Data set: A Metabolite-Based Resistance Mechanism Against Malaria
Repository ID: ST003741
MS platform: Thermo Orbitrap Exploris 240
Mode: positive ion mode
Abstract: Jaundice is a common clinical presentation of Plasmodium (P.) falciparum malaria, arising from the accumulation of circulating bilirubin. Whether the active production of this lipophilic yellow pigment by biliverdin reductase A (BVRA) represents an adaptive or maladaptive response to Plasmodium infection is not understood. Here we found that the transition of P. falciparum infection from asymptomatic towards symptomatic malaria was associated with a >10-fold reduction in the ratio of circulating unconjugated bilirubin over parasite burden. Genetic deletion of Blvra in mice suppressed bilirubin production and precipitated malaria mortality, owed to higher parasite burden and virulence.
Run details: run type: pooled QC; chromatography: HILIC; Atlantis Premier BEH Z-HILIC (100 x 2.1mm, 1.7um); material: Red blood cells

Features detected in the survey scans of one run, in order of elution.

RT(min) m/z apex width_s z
13.74 857.3680 1.1e5 11 -
13.74 112.1119 1.1e5 7 -
13.74 799.4222 1.1e5 6 -
13.74 483.1220 1.0e5 6 -
13.74 757.2005 9.3e4 9 -
13.74 138.1137 8.3e4 6 -
13.74 799.1596 8.3e4 6 -
13.74 420.0808 6.8e4 6 -
13.74 757.4017 6.8e4 10 -
13.74 155.0788 6.5e4 8 -
13.74 843.8895 5.5e4 26 -
13.74 893.1767 5.5e4 8 -
13.74 217.0492 5.4e4 7 -
13.74 843.4448 5.2e4 6 3
13.75 357.2161 4.5e5 4 -
13.75 890.7045 1.9e5 5 -
13.75 203.2227 1.4e5 6 -
13.75 134.0940 1.2e5 6 -
13.75 218.1859 1.0e5 6 -
13.75 275.0376 9.3e4 7 -
13.75 796.8958 8.3e4 7 -
13.75 401.1103 7.3e4 6 -
13.75 321.1063 7.0e4 6 -
13.75 235.0220 6.5e4 6 -
13.75 757.2504 6.3e4 12 -
13.75 322.1041 6.3e4 6 -
13.75 370.2843 6.0e4 4 -
13.77 147.1620 2.1e5 6 -
13.77 185.0764 1.6e5 53 -
13.77 245.2332 9.7e4 6 -
13.77 799.4748 9.4e4 8 -
13.77 385.1453 6.9e4 7 -
13.77 177.0607 6.8e4 7 -
13.77 893.2929 5.3e4 9 -
13.79 797.1585 1.6e5 6 -
13.79 779.6993 1.1e5 4 -
13.79 843.5562 9.2e4 6 -
13.79 890.4682 8.6e4 6 -
13.79 759.3008 7.1e4 8 -
13.80 799.2641 1.2e5 6 -
13.80 206.0549 6.8e4 57 -
13.80 759.2509 5.8e4 17 -
13.88 797.3698 6.6e4 18 -
13.89 347.1668 1.1e5 7 -
13.93 374.3006 1.1e5 126 -
13.93 505.1527 5.9e4 8 -
13.94 799.4755 7.4e4 5 -
13.94 204.2067 5.8e4 12 -
13.94 759.2003 5.1e4 8 -
13.96 335.1920 1.6e5 7 1
13.97 844.6090 5.1e4 9 -
14.00 324.0587 1.2e5 7 -
14.00 799.2640 1.1e5 6 -
14.00 469.0490 5.8e4 7 -
14.00 759.7018 5.5e4 8 -
14.00 757.5022 5.3e4 22 -
14.04 759.4012 1.2e5 7 -
14.04 798.9472 5.4e4 6 -
14.04 843.3880 5.2e4 28 -
14.08 841.5009 1.8e5 14 -
14.08 323.0656 5.5e4 6 -
14.11 194.1172 3.8e5 15 -
14.11 608.0878 3.2e5 7 1
14.11 630.0697 6.9e4 7 -
14.13 799.6325 6.7e4 9 -
14.16 291.1295 5.7e4 6 -
14.16 890.4096 5.7e4 14 -
14.17 319.1606 2.3e5 6 1
14.17 797.2642 1.5e5 6 -
14.17 796.7897 5.7e4 18 -
14.20 797.4222 7.2e4 11 -
14.20 723.1438 6.1e4 5 -
14.20 462.1936 6.0e4 6 -
14.20 892.9984 5.7e4 18 1
14.22 759.4522 8.7e4 7 -
14.24 842.8879 6.0e4 10 -
14.27 799.5807 6.8e4 24 -
14.27 441.1100 5.7e4 7 -
14.28 841.1666 2.3e5 21 -
14.30 759.5513 1.3e5 5 -
14.33 757.1504 1.1e5 7 -
14.33 723.3348 6.3e4 9 -
14.35 194.1171 3.7e5 8 -
14.35 842.9442 6.7e4 10 -
14.36 844.4417 5.7e4 8 -
14.38 687.0810 1.1e5 10 -
14.38 891.9990 8.2e4 5 -
14.38 723.3830 6.8e4 29 -
14.39 261.0365 8.8e4 19 -
14.39 718.0106 5.8e4 11 -
14.39 798.1562 5.6e4 13 -
14.39 462.1933 5.4e4 6 -
14.39 480.2604 5.4e4 9 -
14.39 846.8310 5.3e4 7 -
14.41 779.5170 1.7e5 6 -
14.41 846.8864 5.3e4 14 -
14.44 234.1443 8.3e4 7 -
14.45 798.4736 6.2e4 7 -
14.48 287.0803 7.2e4 355 -
14.48 896.2899 6.5e4 10 -
14.48 798.5255 5.8e4 22 -
14.50 309.1650 4.3e5 10 1
14.50 194.1171 3.6e5 21 -
14.50 723.4301 6.0e4 20 -
14.52 893.1164 1.2e5 10 -
14.52 896.6448 6.5e4 23 -
14.52 896.5235 6.4e4 18 -
14.53 798.3153 7.9e4 8 -
14.53 756.9996 7.4e4 6 2
14.55 846.6638 5.8e4 8 -
14.55 757.6028 5.5e4 11 -
14.56 759.1510 1.2e5 9 -
14.56 798.2631 6.3e4 12 -
14.56 843.3870 5.9e4 14 -
14.56 840.9441 5.3e4 9 -
14.58 245.2331 1.0e5 27 -
14.58 846.7181 6.9e4 23 -
14.58 800.4723 6.6e4 8 -
14.58 758.3993 5.7e4 6 -
14.58 799.7381 5.7e4 21 -
14.58 800.5244 5.5e4 10 -
14.59 796.3139 5.3e4 14 -
14.61 721.3344 6.6e4 11 -
14.61 893.9370 5.3e4 12 -
14.61 842.3882 5.2e4 12 -
14.62 757.4007 1.1e5 10 -
14.62 893.4701 9.5e4 6 -
14.62 893.5873 5.4e4 21 -
14.64 234.1807 8.3e4 6 -
14.64 723.1443 6.6e4 16 -
14.64 840.6090 6.0e4 13 -
14.64 894.3497 5.5e4 16 -
14.66 798.1041 5.8e4 9 -
14.66 844.3861 5.2e4 12 2
14.67 892.4686 5.5e4 9 -
14.69 798.4726 1.0e5 13 -
14.69 846.7728 6.7e4 11 -
14.69 838.8323 5.8e4 6 -
14.69 891.2942 5.1e4 18 -
14.70 842.4988 7.5e4 7 -
14.70 891.5843 6.3e4 6 -
14.70 800.1557 5.7e4 34 -
14.72 843.0545 5.6e4 10 -
14.72 797.9474 5.4e4 16 -
14.73 889.9989 8.0e4 6 -
14.73 757.6002 6.7e4 7 -
14.73 342.1386 5.3e4 5 -
14.73 799.8402 5.2e4 15 -
14.75 842.8881 7.6e4 11 -
14.75 798.1565 5.9e4 11 -
14.75 805.5813 5.5e4 6 -
14.76 723.4296 1.1e5 8 -
14.76 723.3830 7.7e4 14 -
14.76 894.2906 6.0e4 7 -
14.76 891.7629 5.6e4 11 -
14.78 427.0942 4.6e5 7 1
14.78 431.1013 3.1e5 7 1
14.78 757.1000 1.0e5 7 -
14.78 842.8319 8.6e4 9 -
14.78 449.0762 7.3e4 7 -
14.78 453.0833 6.4e4 6 -
14.79 842.4434 1.0e5 3 -
14.79 842.2767 7.1e4 12 -
14.79 896.5848 6.3e4 7 -
14.79 891.9384 5.5e4 17 -
14.81 893.2347 1.5e5 25 -
14.81 721.3820 6.3e4 6 -
14.82 796.7882 1.0e5 6 -
14.82 892.2929 6.5e4 6 -
14.82 843.2210 5.8e4 10 -
14.84 892.2352 9.1e4 7 -
14.84 844.9427 6.1e4 7 -
14.84 838.1630 5.5e4 16 -
14.86 757.0003 6.8e4 12 -
14.86 779.9727 6.5e4 18 -
14.86 891.5263 6.2e4 11 -
14.86 801.4187 5.2e4 11 -
14.87 845.8868 8.2e4 7 -
14.87 892.8798 6.0e4 12 -
14.87 896.4070 5.2e4 22 -
14.89 798.7887 7.5e4 10 -
14.89 844.6074 6.3e4 27 -
14.89 888.1749 5.6e4 17 -
14.89 846.0612 5.4e4 8 -
14.90 891.4684 6.9e4 14 -
14.90 842.0538 6.7e4 22 -
14.90 889.8802 5.7e4 11 -
14.90 795.3133 5.5e4 8 -
14.90 839.4964 5.4e4 7 -
14.92 167.0125 3.9e5 290 -
14.92 893.5876 8.7e4 7 -
14.92 796.1558 7.7e4 8 -
14.92 212.0426 7.2e4 34 -
14.93 721.1913 9.6e4 13 -
14.93 798.6841 7.4e4 7 -
14.93 799.7883 7.2e4 13 -
14.93 799.8918 7.2e4 6 -
14.93 797.5776 6.7e4 5 -
14.93 850.2800 6.5e4 7 -
14.93 850.1676 5.2e4 7 -
